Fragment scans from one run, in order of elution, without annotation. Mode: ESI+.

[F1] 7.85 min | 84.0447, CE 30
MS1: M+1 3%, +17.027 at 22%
m=84.0448 h=1000 / m=56.0502 h=183 / m=55.0550 h=10 / m=57.0342 h=8

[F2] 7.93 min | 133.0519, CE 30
m=86.0968 h=1000 / m=87.1000 h=105 / m=133.0521 h=68 / m=88.0219 h=60 / m=69.0704 h=34 / m=98.0074 h=31 / m=106.0653 h=20 / m=89.0022 h=20 / m=86.0603 h=13

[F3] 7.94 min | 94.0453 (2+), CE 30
m=71.0296 h=1000 / m=80.0348 h=574 / m=91.0545 h=538 / m=53.0393 h=241 / m=82.5374 h=234 / m=71.5301 h=126 / m=68.5269 h=111 / m=59.5217 h=110 / m=67.0549 h=108 / m=105.0450 h=106 / m=92.0579 h=95 / m=91.5428 h=81 / m=78.0373 h=79 / m=80.5354 h=78 / m=81.0335 h=68 / m=72.0283 h=67 / m=118.0353 h=58 / m=96.0528 h=49 / m=83.0379 h=45 / m=100.0247 h=40 / m=87.0425 h=40 / m=62.0241 h=20

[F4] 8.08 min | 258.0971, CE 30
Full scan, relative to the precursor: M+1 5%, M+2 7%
m=258.0972 h=1000 / m=106.0651 h=48 / m=140.0678 h=11 / m=240.0856 h=10 / m=93.0576 h=8

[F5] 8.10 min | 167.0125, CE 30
m=120.0808 h=1000 / m=84.9601 h=270 / m=149.0231 h=218 / m=121.0842 h=143 / m=102.9705 h=78 / m=120.9808 h=41 / m=143.9965 h=40 / m=131.0488 h=37 / m=142.9668 h=32 / m=149.0593 h=22 / m=125.9637 h=21 / m=121.0654 h=21 / m=103.0543 h=21 / m=124.0502 h=20 / m=126.0548 h=19 / m=143.9759 h=19 / m=144.9661 h=19 / m=107.0498 h=18 / m=125.0708 h=18 / m=122.0601 h=18 / m=127.0391 h=16 / m=107.0857 h=16

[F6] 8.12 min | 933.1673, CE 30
m=608.3154 h=1000 / m=858.4624 h=986 / m=755.8826 h=978 / m=444.2265 h=937 / m=745.3781 h=873 / m=756.3846 h=827 / m=608.8152 h=705 / m=756.1396 h=705 / m=543.2971 h=700 / m=731.6237 h=637 / m=426.2167 h=573 / m=707.3573 h=554 / m=706.8571 h=549 / m=731.3685 h=525 / m=796.3856 h=521 / m=731.8772 h=498 / m=756.6387 h=487 / m=748.8859 h=474 / m=756.8860 h=468 / m=646.3063 h=439 / m=780.6548 h=438 / m=749.3894 h=435

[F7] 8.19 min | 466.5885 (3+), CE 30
m=120.0808 h=1000 / m=201.0867 h=212 / m=101.0713 h=142 / m=102.0552 h=124 / m=129.1022 h=122 / m=143.1181 h=121 / m=438.7725 h=116 / m=121.0844 h=98 / m=439.2755 h=58 / m=345.1440 h=57 / m=323.1457 h=54 / m=295.1503 h=54 / m=294.1806 h=46 / m=791.4495 h=39 / m=779.3583 h=38 / m=396.2279 h=38 / m=110.0714 h=38 / m=451.2471 h=35 / m=1163.3956 h=33 / m=353.7227 h=33 / m=116.0699 h=33 / m=171.1115 h=31

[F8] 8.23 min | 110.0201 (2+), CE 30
m=87.0044 h=1000 / m=96.0096 h=240 / m=131.9741 h=213 / m=113.9637 h=202 / m=98.5122 h=164 / m=69.0705 h=108 / m=94.0121 h=50 / m=87.5058 h=48 / m=77.9991 h=47 / m=97.0098 h=40 / m=86.0068 h=32 / m=82.0656 h=29 / m=55.0550 h=28 / m=88.0045 h=26 / m=154.9901 h=26 / m=68.0500 h=19 / m=66.4911 h=17 / m=96.5116 h=16 / m=72.9376 h=15 / m=110.0202 h=15 / m=67.0549 h=14 / m=86.5058 h=14

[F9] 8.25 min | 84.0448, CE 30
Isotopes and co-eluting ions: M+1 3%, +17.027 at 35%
m=84.0448 h=1000 / m=56.0502 h=179 / m=55.0550 h=13 / m=57.0342 h=8 / m=74.0969 h=6

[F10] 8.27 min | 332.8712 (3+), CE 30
m=216.1227 h=1000 / m=202.1071 h=786 / m=123.1168 h=723 / m=250.1537 h=446 / m=143.0940 h=334 / m=159.0649 h=263 / m=416.2270 h=241 / m=81.0703 h=214 / m=184.1329 h=162 / m=250.6555 h=139 / m=459.2697 h=115 / m=217.1263 h=100 / m=145.0492 h=95 / m=324.2158 h=94 / m=84.0811 h=89 / m=243.1451 h=87 / m=203.1104 h=86 / m=115.0391 h=76 / m=99.0446 h=74 / m=245.1501 h=72 / m=176.0915 h=68 / m=140.1432 h=64

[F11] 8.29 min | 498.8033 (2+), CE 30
m=216.1226 h=1000 / m=453.3427 h=569 / m=123.1168 h=471 / m=435.3322 h=377 / m=284.6828 h=373 / m=202.1072 h=301 / m=391.7429 h=190 / m=454.3452 h=173 / m=485.2843 h=169 / m=159.0652 h=155 / m=285.1833 h=149 / m=436.3372 h=138 / m=284.1852 h=131 / m=84.0816 h=118 / m=81.0706 h=91 / m=184.1336 h=90 / m=86.0972 h=86 / m=291.1932 h=79 / m=217.1273 h=78 / m=115.0394 h=74 / m=322.2501 h=72 / m=699.4065 h=71

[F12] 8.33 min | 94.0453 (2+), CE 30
m=71.0296 h=1000 / m=80.0348 h=692 / m=91.0546 h=462 / m=82.5375 h=254 / m=53.0394 h=233 / m=105.0450 h=117 / m=71.5302 h=116 / m=68.5269 h=106 / m=92.0579 h=101 / m=91.5428 h=101 / m=80.5356 h=95 / m=78.0374 h=87 / m=67.0549 h=86 / m=59.5218 h=83 / m=72.0284 h=63 / m=100.0247 h=60 / m=81.0338 h=58 / m=96.0526 h=54 / m=89.0400 h=51 / m=62.0243 h=44 / m=118.0351 h=39 / m=94.0454 h=39

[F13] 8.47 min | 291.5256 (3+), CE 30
m=123.1168 h=1000 / m=102.0916 h=952 / m=206.1177 h=567 / m=149.0594 h=562 / m=202.1075 h=428 / m=302.1962 h=364 / m=81.0704 h=331 / m=193.1383 h=304 / m=245.1512 h=215 / m=406.2237 h=181 / m=130.0651 h=165 / m=184.1332 h=153 / m=145.0496 h=99 / m=345.2395 h=98 / m=84.0812 h=96 / m=245.6534 h=96 / m=324.2145 h=79 / m=449.2637 h=71 / m=193.6400 h=68 / m=85.0651 h=63 / m=284.1846 h=63 / m=618.1447 h=57

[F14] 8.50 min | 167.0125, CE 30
m=120.0809 h=1000 / m=84.9601 h=236 / m=149.0232 h=191 / m=121.0843 h=132 / m=102.9705 h=70 / m=120.9809 h=43 / m=131.0492 h=40 / m=142.9666 h=39 / m=143.9965 h=26 / m=143.9755 h=22 / m=125.0709 h=21 / m=126.0547 h=21 / m=103.0545 h=20 / m=124.0508 h=20 / m=127.0392 h=20 / m=149.0597 h=19 / m=125.9645 h=18 / m=139.0865 h=17 / m=107.0493 h=16 / m=125.9862 h=16 / m=122.0602 h=15 / m=107.0857 h=15

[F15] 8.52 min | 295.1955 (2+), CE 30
m=245.1524 h=1000 / m=149.0594 h=821 / m=206.1178 h=541 / m=123.1172 h=484 / m=202.1074 h=431 / m=120.0805 h=378 / m=192.1030 h=357 / m=85.0650 h=248 / m=184.1330 h=245 / m=89.0601 h=195 / m=57.0705 h=170 / m=449.2653 h=154 / m=140.1431 h=150 / m=341.2464 h=145 / m=207.1189 h=114 / m=81.0704 h=111 / m=150.0618 h=110 / m=277.2179 h=103 / m=95.0862 h=103 / m=63.4150 h=102 / m=93.9108 h=98 / m=152.3964 h=96

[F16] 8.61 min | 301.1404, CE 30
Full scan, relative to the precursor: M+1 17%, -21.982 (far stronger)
m=301.1412 h=1000 / m=255.1111 h=116 / m=245.0776 h=112 / m=163.9118 h=61 / m=154.0476 h=56 / m=86.0967 h=55 / m=91.0553 h=52 / m=75.9864 h=48

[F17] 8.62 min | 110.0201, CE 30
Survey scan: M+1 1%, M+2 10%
m=87.0044 h=1000 / m=96.0096 h=266 / m=69.0705 h=95 / m=77.9990 h=44 / m=97.0099 h=41 / m=94.0122 h=39 / m=86.0068 h=37 / m=55.0550 h=29 / m=82.0655 h=26 / m=88.0044 h=25 / m=68.0501 h=19 / m=72.9377 h=18 / m=67.0549 h=16 / m=110.0203 h=15 / m=83.0608 h=14 / m=90.9479 h=13 / m=99.0139 h=13 / m=95.0121 h=10

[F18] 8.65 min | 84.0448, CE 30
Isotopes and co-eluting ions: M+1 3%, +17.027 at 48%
m=84.0449 h=1000 / m=56.0502 h=184 / m=55.0549 h=8 / m=57.0342 h=7 / m=74.0970 h=6

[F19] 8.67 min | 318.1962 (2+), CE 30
m=99.0808 h=1000 / m=89.0601 h=701 / m=100.0841 h=574 / m=133.0858 h=308 / m=80.0550 h=184 / m=258.1421 h=164 / m=73.0291 h=115 / m=102.0681 h=108 / m=81.0703 h=103 / m=173.1173 h=95 / m=60.0815 h=60 / m=124.0806 h=59 / m=85.0288 h=47 / m=82.0737 h=36 / m=174.1208 h=35 / m=101.0855 h=33 / m=549.5587 h=31 / m=142.0328 h=31 / m=171.4859 h=31 / m=425.0775 h=31 / m=92.6758 h=30 / m=621.2853 h=30

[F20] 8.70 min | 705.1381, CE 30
m=668.9072 h=1000 / m=669.4066 h=992 / m=604.3828 h=876 / m=525.6554 h=538 / m=604.8881 h=346 / m=669.9102 h=226 / m=676.3821 h=215 / m=561.3732 h=211 / m=453.8010 h=209 / m=684.4069 h=179 / m=492.2677 h=173 / m=690.8538 h=170 / m=654.1244 h=167 / m=418.2246 h=164 / m=526.3214 h=162 / m=445.2891 h=159 / m=642.3657 h=157 / m=648.8705 h=156 / m=525.9881 h=141

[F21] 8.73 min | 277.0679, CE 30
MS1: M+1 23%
m=129.0523 h=1000 / m=277.0680 h=499 / m=214.0703 h=210 / m=259.0934 h=115 / m=213.9233 h=94 / m=72.0452 h=47 / m=149.0238 h=34 / m=172.0607 h=30 / m=235.1712 h=28 / m=160.0608 h=28 / m=231.0978 h=26 / m=98.0607 h=26 / m=55.0188 h=22 / m=51.0600 h=16 / m=61.0671 h=16

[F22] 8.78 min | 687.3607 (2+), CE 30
m=535.2870 h=1000 / m=169.1333 h=649 / m=213.0870 h=285 / m=326.1705 h=283 / m=298.1220 h=229 / m=536.2872 h=220 / m=959.5206 h=203 / m=197.1280 h=202 / m=129.1021 h=199 / m=185.0922 h=143 / m=960.5239 h=127 / m=517.2764 h=124 / m=191.0849 h=114 / m=146.0633 h=105 / m=104.0533 h=103 / m=397.2425 h=102 / m=480.7664 h=94 / m=284.1606 h=54 / m=634.3536 h=49 / m=242.1130 h=49 / m=361.1875 h=46 / m=170.1368 h=40

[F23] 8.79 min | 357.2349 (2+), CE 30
m=89.0601 h=1000 / m=133.0858 h=526 / m=80.0549 h=156 / m=102.0678 h=154 / m=177.1118 h=131 / m=124.0807 h=105 / m=73.0291 h=82 / m=87.0445 h=53 / m=107.0706 h=43 / m=221.1373 h=36 / m=92.6710 h=31 / m=92.6770 h=28 / m=90.0635 h=23 / m=155.0987 h=19 / m=73.0654 h=17 / m=130.0863 h=16 / m=146.0931 h=15 / m=124.5824 h=12 / m=143.0943 h=11 / m=120.0789 h=11 / m=142.6390 h=11 / m=58.0420 h=10

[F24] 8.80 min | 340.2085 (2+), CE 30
m=89.0601 h=1000 / m=133.0859 h=407 / m=102.0678 h=214 / m=80.0549 h=201 / m=73.0289 h=189 / m=148.0067 h=93 / m=87.0448 h=49 / m=107.0707 h=37 / m=124.0810 h=30 / m=177.1120 h=29 / m=143.4108 h=28 / m=58.0423 h=26 / m=185.2411 h=25 / m=192.9814 h=25 / m=73.0655 h=23 / m=127.7759 h=22 / m=350.6716 h=22 / m=125.6441 h=22 / m=96.7096 h=21 / m=61.8127 h=20 / m=97.3715 h=18

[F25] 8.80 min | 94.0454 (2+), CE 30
m=71.0296 h=1000 / m=80.0348 h=484 / m=91.0546 h=350 / m=82.5375 h=225 / m=53.0394 h=153 / m=71.5302 h=141 / m=105.0448 h=121 / m=59.5218 h=98 / m=80.5353 h=82 / m=68.5268 h=76 / m=67.0549 h=71 / m=92.0579 h=60 / m=72.0284 h=58 / m=78.0375 h=57 / m=100.0246 h=51 / m=81.0338 h=47 / m=91.5426 h=47 / m=96.0528 h=45 / m=83.5362 h=32 / m=94.0454 h=31 / m=83.0384 h=18 / m=51.0236 h=17

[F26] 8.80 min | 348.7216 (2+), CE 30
m=89.0601 h=1000 / m=133.0858 h=527 / m=102.0679 h=231 / m=80.0549 h=192 / m=136.0614 h=179 / m=73.0291 h=140 / m=87.0448 h=106 / m=177.1125 h=94 / m=124.0812 h=34 / m=176.0455 h=25 / m=303.3340 h=22 / m=53.0115 h=22 / m=134.0915 h=21 / m=169.2627 h=21 / m=65.9211 h=21 / m=58.1723 h=19 / m=63.5152 h=17

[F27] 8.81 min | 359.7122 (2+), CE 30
m=89.0601 h=1000 / m=133.0859 h=517 / m=569.3160 h=295 / m=177.1117 h=282 / m=525.2862 h=257 / m=481.2641 h=125 / m=67.0160 h=89 / m=570.3157 h=87 / m=92.6737 h=73 / m=326.6087 h=71 / m=274.0501 h=70 / m=167.7979 h=66 / m=140.0891 h=63 / m=319.1052 h=63 / m=126.6266 h=61 / m=137.4179 h=58 / m=68.4927 h=54 / m=64.1625 h=54

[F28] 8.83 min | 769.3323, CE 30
m=732.9529 h=1000 / m=668.9052 h=719 / m=669.4059 h=559 / m=733.4578 h=521 / m=604.8887 h=448 / m=733.9556 h=358 / m=630.3252 h=331 / m=604.3865 h=208 / m=676.8811 h=191 / m=474.7670 h=146 / m=401.1664 h=145 / m=660.3983 h=135 / m=453.8043 h=129

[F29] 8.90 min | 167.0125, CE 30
m=120.0809 h=1000 / m=84.9601 h=267 / m=88.0219 h=194 / m=149.0232 h=193 / m=121.0842 h=156 / m=102.9705 h=67 / m=120.9808 h=38 / m=142.9668 h=35 / m=131.0490 h=35 / m=143.9966 h=34 / m=149.0598 h=27 / m=124.0509 h=23 / m=143.9756 h=23 / m=121.0652 h=22 / m=103.0544 h=20 / m=139.0865 h=20 / m=126.0548 h=20 / m=107.0858 h=20 / m=125.9644 h=19 / m=127.0403 h=19 / m=127.0486 h=18 / m=107.0493 h=17

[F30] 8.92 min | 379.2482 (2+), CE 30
m=89.0601 h=1000 / m=133.0859 h=570 / m=177.1119 h=160 / m=80.0549 h=157 / m=102.0677 h=120 / m=124.0806 h=114 / m=87.0445 h=81 / m=73.0289 h=65 / m=146.0935 h=64 / m=155.0988 h=53 / m=107.0705 h=49 / m=102.5696 h=35 / m=204.1016 h=30 / m=90.0636 h=18 / m=131.0705 h=17 / m=73.0654 h=16 / m=130.0862 h=16 / m=95.0860 h=15 / m=221.1375 h=14 / m=134.0890 h=14 / m=168.1061 h=14 / m=283.1750 h=14

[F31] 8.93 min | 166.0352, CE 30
m=120.0809 h=1000 / m=88.0220 h=176 / m=84.9602 h=90 / m=149.0232 h=67 / m=121.0842 h=44 / m=142.9668 h=42 / m=131.0492 h=33 / m=102.9705 h=24 / m=149.0597 h=21 / m=103.0546 h=21 / m=120.9809 h=17 / m=107.0492 h=16 / m=121.0650 h=13 / m=143.9967 h=13 / m=138.0548 h=11

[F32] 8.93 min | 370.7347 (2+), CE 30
m=89.0601 h=1000 / m=133.0860 h=501 / m=80.0550 h=154 / m=102.0677 h=153 / m=124.0806 h=91 / m=73.0290 h=88 / m=177.1126 h=62 / m=87.0444 h=43 / m=73.0655 h=30 / m=107.0708 h=28 / m=134.0900 h=23 / m=102.5693 h=23 / m=295.4775 h=21 / m=146.0934 h=20 / m=163.5473 h=20 / m=494.7242 h=18 / m=58.2105 h=16

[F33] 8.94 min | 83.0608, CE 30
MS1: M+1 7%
m=56.0503 h=1000 / m=83.0608 h=372 / m=55.0550 h=175 / m=74.0971 h=47 / m=70.0658 h=41 / m=59.0499 h=38 / m=55.0186 h=26 / m=61.0291 h=21

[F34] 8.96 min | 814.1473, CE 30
m=600.2994 h=1000 / m=644.8495 h=761 / m=459.2555 h=744 / m=779.9307 h=730 / m=644.3493 h=708 / m=786.4326 h=653 / m=574.2802 h=584 / m=780.4290 h=337 / m=645.3550 h=278 / m=687.3679 h=275 / m=769.0936 h=275 / m=795.4385 h=274 / m=688.3597 h=266 / m=653.2879 h=264 / m=707.8977 h=262 / m=736.3651 h=256 / m=474.2717 h=248

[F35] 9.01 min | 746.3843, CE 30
m=600.3000 h=1000 / m=574.2809 h=792 / m=687.3686 h=760 / m=601.3207 h=601 / m=630.1096 h=584 / m=474.2736 h=318 / m=644.3533 h=315 / m=459.2545 h=295 / m=629.8548 h=282 / m=714.4052 h=275 / m=530.9670 h=241

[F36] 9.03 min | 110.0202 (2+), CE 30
m=87.0045 h=1000 / m=96.0097 h=235 / m=113.9639 h=218 / m=131.9743 h=207 / m=98.5124 h=148 / m=69.0705 h=88 / m=87.5061 h=68 / m=94.0121 h=43 / m=77.9992 h=40 / m=97.0098 h=37 / m=86.0068 h=36 / m=55.0550 h=30 / m=88.0045 h=26 / m=96.5112 h=25 / m=82.0656 h=22 / m=154.9901 h=22 / m=68.0501 h=22 / m=86.5061 h=17 / m=72.9376 h=17 / m=67.0549 h=15 / m=66.4912 h=15 / m=90.9481 h=15

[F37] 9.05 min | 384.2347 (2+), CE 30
m=89.0601 h=1000 / m=133.0859 h=315 / m=80.0549 h=290 / m=102.0677 h=203 / m=73.0290 h=136 / m=124.0808 h=60 / m=177.1119 h=43 / m=92.6727 h=42 / m=324.8117 h=38 / m=111.0732 h=33 / m=146.4258 h=31 / m=117.0913 h=29 / m=62.6065 h=29 / m=77.6965 h=28 / m=57.1769 h=27 / m=55.9231 h=24

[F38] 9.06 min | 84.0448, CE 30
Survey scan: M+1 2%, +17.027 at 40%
m=84.0449 h=1000 / m=56.0503 h=186 / m=57.0342 h=6 / m=55.0550 h=6

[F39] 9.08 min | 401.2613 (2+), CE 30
m=89.0602 h=1000 / m=133.0857 h=561 / m=102.0676 h=127 / m=177.1131 h=82 / m=80.0552 h=78 / m=146.0937 h=72 / m=124.0811 h=64 / m=155.0993 h=62 / m=506.9055 h=55 / m=775.5639 h=53 / m=744.0109 h=52 / m=212.9030 h=48 / m=90.9377 h=48 / m=87.0447 h=47 / m=530.0157 h=47 / m=265.0737 h=47 / m=102.2844 h=43 / m=388.2328 h=42 / m=246.9848 h=42 / m=62.7196 h=39 / m=125.7820 h=39 / m=90.0638 h=39

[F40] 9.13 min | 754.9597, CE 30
m=613.4407 h=1000 / m=500.3575 h=712 / m=750.4980 h=621 / m=710.4128 h=296 / m=654.8969 h=213 / m=630.3197 h=195 / m=401.1677 h=164 / m=751.5071 h=148 / m=501.3614 h=147 / m=655.3901 h=139 / m=614.4481 h=108 / m=525.3021 h=104 / m=546.6951 h=102

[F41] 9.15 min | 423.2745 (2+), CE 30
m=89.0601 h=1000 / m=133.0859 h=690 / m=177.1122 h=156 / m=102.0679 h=131 / m=80.0549 h=131 / m=124.0806 h=116 / m=87.0446 h=108 / m=73.0289 h=58 / m=239.9718 h=58 / m=155.0990 h=52 / m=146.0936 h=48 / m=134.0893 h=47 / m=107.0707 h=27 / m=73.0654 h=27 / m=221.1382 h=24 / m=90.0636 h=24 / m=131.0701 h=22 / m=92.6723 h=22 / m=117.0910 h=21 / m=221.9609 h=19 / m=771.9222 h=16 / m=168.1066 h=14

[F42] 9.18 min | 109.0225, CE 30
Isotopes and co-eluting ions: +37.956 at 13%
m=87.0045 h=1000 / m=96.0097 h=261 / m=86.0068 h=110 / m=67.0549 h=58 / m=94.0122 h=53 / m=77.9992 h=37 / m=95.0121 h=29 / m=81.0703 h=25 / m=82.0657 h=22 / m=80.0500 h=20 / m=90.9482 h=14 / m=81.0341 h=12 / m=64.9864 h=11 / m=105.0148 h=11 / m=72.9377 h=11

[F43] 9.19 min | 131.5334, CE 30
m=86.0969 h=1000 / m=87.0044 h=115 / m=97.0099 h=89 / m=88.0046 h=54 / m=85.0482 h=48 / m=96.0097 h=30 / m=69.0705 h=25 / m=98.0076 h=22 / m=84.0449 h=20 / m=113.9638 h=19 / m=90.0554 h=17 / m=86.0606 h=16 / m=89.0023 h=15 / m=115.9642 h=12 / m=106.0149 h=12

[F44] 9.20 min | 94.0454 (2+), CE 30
m=71.0297 h=1000 / m=80.0349 h=584 / m=91.0546 h=440 / m=82.5375 h=262 / m=53.0394 h=200 / m=71.5301 h=153 / m=105.0450 h=118 / m=68.5270 h=110 / m=59.5217 h=110 / m=80.5354 h=98 / m=67.0549 h=78 / m=81.0338 h=60 / m=92.0580 h=60 / m=54.0346 h=60 / m=91.5427 h=59 / m=100.0247 h=55 / m=78.0374 h=50 / m=83.0384 h=48 / m=96.0528 h=47 / m=118.0351 h=47 / m=72.0285 h=44 / m=50.5165 h=35

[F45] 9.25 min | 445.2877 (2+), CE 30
m=89.0601 h=1000 / m=133.0859 h=659 / m=177.1122 h=196 / m=102.0679 h=125 / m=87.0444 h=102 / m=80.0550 h=102 / m=124.0808 h=68 / m=91.0581 h=38 / m=359.0307 h=37 / m=146.0936 h=34 / m=90.0634 h=33 / m=130.0862 h=29 / m=131.0706 h=29 / m=73.0290 h=27 / m=360.0302 h=27 / m=107.0706 h=26 / m=92.6737 h=26 / m=167.0555 h=25 / m=779.5041 h=25 / m=216.1228 h=23 / m=308.8902 h=19 / m=359.8611 h=18

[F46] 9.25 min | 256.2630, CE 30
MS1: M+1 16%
m=256.2632 h=1000 / m=140.0682 h=284 / m=182.0962 h=180 / m=228.1022 h=109 / m=210.0927 h=60 / m=57.0708 h=36 / m=123.1178 h=36 / m=102.0922 h=34 / m=83.0863 h=31 / m=105.9735 h=29 / m=221.1519 h=29

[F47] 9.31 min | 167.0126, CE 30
m=120.0809 h=1000 / m=84.9602 h=259 / m=121.0843 h=155 / m=149.0233 h=146 / m=102.9705 h=64 / m=120.9808 h=47 / m=142.9668 h=38 / m=143.9968 h=36 / m=131.0494 h=30 / m=103.0546 h=22 / m=125.9642 h=22 / m=126.0552 h=21 / m=107.0495 h=20 / m=107.0859 h=19 / m=149.0600 h=19 / m=124.0506 h=19 / m=149.0958 h=16 / m=127.0400 h=16 / m=139.0867 h=16 / m=143.9747 h=14 / m=127.0502 h=14 / m=108.0445 h=14

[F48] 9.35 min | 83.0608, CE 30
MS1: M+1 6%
m=56.0503 h=1000 / m=83.0609 h=434 / m=55.0550 h=158 / m=59.0501 h=95 / m=74.0970 h=59

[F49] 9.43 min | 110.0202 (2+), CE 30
m=87.0045 h=1000 / m=96.0097 h=259 / m=113.9639 h=206 / m=131.9743 h=192 / m=98.5124 h=145 / m=69.0705 h=77 / m=87.5060 h=63 / m=67.0549 h=61 / m=77.9991 h=45 / m=97.0099 h=33 / m=86.0069 h=31 / m=94.0122 h=28 / m=82.0657 h=24 / m=154.9904 h=22 / m=88.0044 h=21 / m=55.0550 h=21 / m=86.5058 h=18 / m=81.0704 h=16 / m=66.4911 h=16 / m=68.0501 h=15 / m=72.9377 h=15 / m=96.5108 h=11

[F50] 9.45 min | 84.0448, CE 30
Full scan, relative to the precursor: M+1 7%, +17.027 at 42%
m=84.0449 h=1000 / m=56.0503 h=174 / m=55.0549 h=8

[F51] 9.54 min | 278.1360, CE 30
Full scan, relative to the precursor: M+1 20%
m=149.0233 h=1000 / m=57.0707 h=279 / m=167.0338 h=41 / m=190.0499 h=12

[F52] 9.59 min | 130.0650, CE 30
m=84.0449 h=1000 / m=87.0045 h=207 / m=96.0097 h=70 / m=84.0813 h=48 / m=113.9640 h=33 / m=85.0482 h=31 / m=130.0644 h=30 / m=69.0705 h=19 / m=56.0503 h=15 / m=86.0069 h=12

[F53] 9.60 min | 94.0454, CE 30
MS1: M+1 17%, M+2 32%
m=71.0297 h=1000 / m=80.0349 h=503 / m=91.0547 h=382 / m=53.0394 h=166 / m=67.0550 h=85 / m=72.0283 h=62 / m=92.0580 h=57 / m=54.0346 h=52 / m=81.0338 h=49 / m=62.0244 h=43 / m=78.0376 h=35 / m=89.0401 h=34 / m=83.0382 h=20 / m=53.9982 h=17 / m=51.0237 h=16 / m=54.0428 h=12 / m=77.0394 h=11

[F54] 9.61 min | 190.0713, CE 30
m=149.0233 h=1000 / m=167.0554 h=72 / m=150.0267 h=61 / m=167.0337 h=25 / m=121.0285 h=20 / m=169.0347 h=12

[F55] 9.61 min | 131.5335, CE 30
m=86.0969 h=1000 / m=87.0044 h=142 / m=97.0099 h=115 / m=88.0046 h=70 / m=85.0482 h=52 / m=96.0097 h=35 / m=69.0705 h=31 / m=98.0076 h=24 / m=113.9638 h=23 / m=84.0449 h=22 / m=89.0024 h=21 / m=106.0151 h=17 / m=90.0554 h=17 / m=86.0606 h=15 / m=115.9641 h=12

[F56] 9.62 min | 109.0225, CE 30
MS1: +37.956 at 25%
m=87.0045 h=1000 / m=96.0097 h=273 / m=86.0068 h=111 / m=77.9991 h=45 / m=94.0122 h=41 / m=67.0548 h=41 / m=95.0120 h=27 / m=82.0656 h=21 / m=81.0706 h=19 / m=80.0500 h=16 / m=90.9482 h=12 / m=72.9377 h=12 / m=92.0581 h=11 / m=81.0340 h=10

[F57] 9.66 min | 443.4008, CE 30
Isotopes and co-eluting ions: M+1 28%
m=226.1972 h=1000 / m=225.2009 h=141 / m=200.2014 h=114 / m=443.4030 h=89 / m=227.2010 h=52 / m=226.1740 h=19 / m=101.0602 h=14 / m=297.1225 h=14

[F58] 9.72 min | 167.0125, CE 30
m=120.0809 h=1000 / m=84.9602 h=203 / m=149.0233 h=143 / m=121.0843 h=138 / m=102.9706 h=64 / m=131.0492 h=38 / m=142.9667 h=38 / m=120.9808 h=29 / m=143.9967 h=28 / m=125.9639 h=20 / m=149.0596 h=20 / m=121.0654 h=20 / m=126.0549 h=19 / m=127.0489 h=19 / m=103.0545 h=19 / m=127.0405 h=18 / m=107.0492 h=16 / m=124.0506 h=16 / m=139.0863 h=15 / m=143.9759 h=14 / m=125.9863 h=14 / m=107.0860 h=12

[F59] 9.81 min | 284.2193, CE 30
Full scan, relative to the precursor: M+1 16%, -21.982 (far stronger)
m=284.2196 h=1000 / m=284.2936 h=138 / m=284.3250 h=5

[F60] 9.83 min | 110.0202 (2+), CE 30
m=87.0045 h=1000 / m=96.0097 h=331 / m=113.9639 h=217 / m=131.9743 h=206 / m=98.5124 h=164 / m=69.0705 h=98 / m=87.5062 h=51 / m=94.0123 h=39 / m=97.0099 h=38 / m=86.0069 h=35 / m=77.9992 h=27 / m=55.0549 h=23 / m=154.9900 h=21 / m=88.0044 h=20 / m=72.9378 h=20 / m=105.0149 h=19 / m=96.5109 h=19 / m=82.0657 h=17 / m=68.0501 h=15 / m=66.4911 h=14 / m=67.0548 h=14 / m=90.9481 h=13

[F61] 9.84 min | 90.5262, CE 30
m=72.0814 h=1000 / m=70.0658 h=63 / m=73.0848 h=48 / m=72.0450 h=23

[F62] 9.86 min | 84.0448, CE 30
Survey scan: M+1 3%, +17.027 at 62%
m=84.0449 h=1000 / m=56.0503 h=183

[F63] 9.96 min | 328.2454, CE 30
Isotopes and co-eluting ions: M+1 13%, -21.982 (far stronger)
m=328.2457 h=1000 / m=98.9846 h=6

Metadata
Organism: Mus musculus
Mass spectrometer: Thermo Q Exactive Orbitrap
Treatment: unilateral ischemia-reperfusion (UIR)
Material: kidney
Method: positive mode
Time: day 21 after surgery
Strain: C57BL/6
This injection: fg-4592(10 mg/kg): 10
Dataset: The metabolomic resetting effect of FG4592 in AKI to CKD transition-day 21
